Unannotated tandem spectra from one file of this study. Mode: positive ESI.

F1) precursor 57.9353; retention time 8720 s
m/z=57.935 | I=1000
m/z=42.034 | I=154
m/z=43.043 | I=124

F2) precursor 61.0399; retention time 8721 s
m/z=44.013 | I=1000
m/z=45.054 | I=769
m/z=61.040 | I=189
m/z=46.059 | I=135
m/z=43.029 | I=121
m/z=44.041 | I=32

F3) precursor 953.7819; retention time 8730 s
m/z=953.772 | I=1000
m/z=121.049 | I=113
m/z=575.485 | I=73
m/z=614.832 | I=48
m/z=206.152 | I=37
m/z=569.899 | I=30
m/z=890.729 | I=30
m/z=936.758 | I=27
m/z=750.247 | I=22
m/z=894.730 | I=22
m/z=875.990 | I=21
m/z=654.512 | I=16
m/z=808.576 | I=16
m/z=379.283 | I=14
m/z=885.755 | I=13
m/z=921.517 | I=13
m/z=927.553 | I=11

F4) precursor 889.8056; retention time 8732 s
m/z=590.521 | I=1000
m/z=604.536 | I=574
m/z=589.516 | I=413
m/z=889.799 | I=259
m/z=591.529 | I=243
m/z=592.541 | I=175
m/z=603.527 | I=146
m/z=97.099 | I=108
m/z=602.513 | I=107
m/z=209.112 | I=104
m/z=841.719 | I=101
m/z=618.546 | I=87
m/z=575.492 | I=87
m/z=265.249 | I=64
m/z=332.945 | I=64
m/z=325.275 | I=59
m/z=540.890 | I=58
m/z=248.250 | I=58

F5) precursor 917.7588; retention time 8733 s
m/z=917.753 | I=1000
m/z=46.066 | I=109
m/z=226.951 | I=32
m/z=137.129 | I=25
m/z=637.504 | I=21
m/z=883.531 | I=20
m/z=60.058 | I=19
m/z=86.094 | I=16
m/z=158.964 | I=15
m/z=774.510 | I=11
m/z=647.491 | I=11
m/z=507.846 | I=10
m/z=615.541 | I=9
m/z=781.545 | I=8
m/z=839.709 | I=7
m/z=184.074 | I=7
m/z=472.874 | I=5
m/z=782.558 | I=5

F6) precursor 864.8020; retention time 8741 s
m/z=864.799 | I=1000
m/z=284.292 | I=124
m/z=796.522 | I=122
m/z=797.792 | I=108
m/z=752.962 | I=88
m/z=800.012 | I=81
m/z=524.838 | I=80
m/z=674.878 | I=66
m/z=661.840 | I=64
m/z=767.867 | I=62
m/z=641.829 | I=61
m/z=445.491 | I=51
m/z=660.820 | I=47
m/z=566.798 | I=47
m/z=134.995 | I=41
m/z=313.994 | I=36
m/z=728.794 | I=34
m/z=378.924 | I=31

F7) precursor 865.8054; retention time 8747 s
m/z=865.803 | I=1000
m/z=524.818 | I=175
m/z=362.926 | I=140
m/z=756.752 | I=79
m/z=593.918 | I=61
m/z=579.526 | I=61
m/z=576.835 | I=49
m/z=216.918 | I=44
m/z=605.548 | I=41
m/z=661.805 | I=35
m/z=578.532 | I=35
m/z=757.008 | I=32
m/z=524.969 | I=32
m/z=847.763 | I=30
m/z=317.889 | I=27
m/z=292.956 | I=25
m/z=662.931 | I=22
m/z=551.365 | I=10

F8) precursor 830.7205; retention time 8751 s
m/z=830.716 | I=1000
m/z=226.949 | I=112
m/z=138.068 | I=86
m/z=191.108 | I=64
m/z=473.949 | I=50
m/z=100.110 | I=48
m/z=400.364 | I=46
m/z=406.292 | I=46
m/z=268.934 | I=44
m/z=300.132 | I=39
m/z=709.034 | I=37
m/z=298.123 | I=36
m/z=342.863 | I=34
m/z=813.705 | I=28
m/z=254.147 | I=28
m/z=771.999 | I=27
m/z=99.117 | I=26
m/z=688.451 | I=23

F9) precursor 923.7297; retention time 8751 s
m/z=855.739 | I=1000
m/z=856.745 | I=189
m/z=923.724 | I=87
m/z=90.090 | I=44
m/z=436.837 | I=41

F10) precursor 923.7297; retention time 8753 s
m/z=855.738 | I=1000
m/z=856.738 | I=198
m/z=923.735 | I=68
m/z=229.921 | I=44
m/z=90.091 | I=40

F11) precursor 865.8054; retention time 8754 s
m/z=865.805 | I=1000
m/z=498.897 | I=158
m/z=442.878 | I=123
m/z=626.380 | I=119
m/z=551.492 | I=117
m/z=774.354 | I=84
m/z=685.582 | I=76
m/z=496.903 | I=70
m/z=428.921 | I=67
m/z=712.547 | I=61
m/z=206.056 | I=48
m/z=848.585 | I=47
m/z=797.662 | I=47
m/z=226.948 | I=47
m/z=542.938 | I=44
m/z=542.882 | I=42
m/z=779.880 | I=35
m/z=845.963 | I=30

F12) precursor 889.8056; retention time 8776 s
m/z=590.521 | I=1000
m/z=592.536 | I=907
m/z=602.519 | I=602
m/z=591.531 | I=576
m/z=889.804 | I=562
m/z=81.069 | I=392
m/z=576.509 | I=378
m/z=589.515 | I=285
m/z=872.787 | I=283
m/z=601.509 | I=241
m/z=630.542 | I=205
m/z=616.529 | I=167
m/z=604.531 | I=166
m/z=398.861 | I=121
m/z=601.746 | I=117
m/z=576.831 | I=113
m/z=618.846 | I=106
m/z=135.115 | I=105

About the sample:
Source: Homo sapiens
Instrument: 6545 Q-TOF LC/MS
Dataset: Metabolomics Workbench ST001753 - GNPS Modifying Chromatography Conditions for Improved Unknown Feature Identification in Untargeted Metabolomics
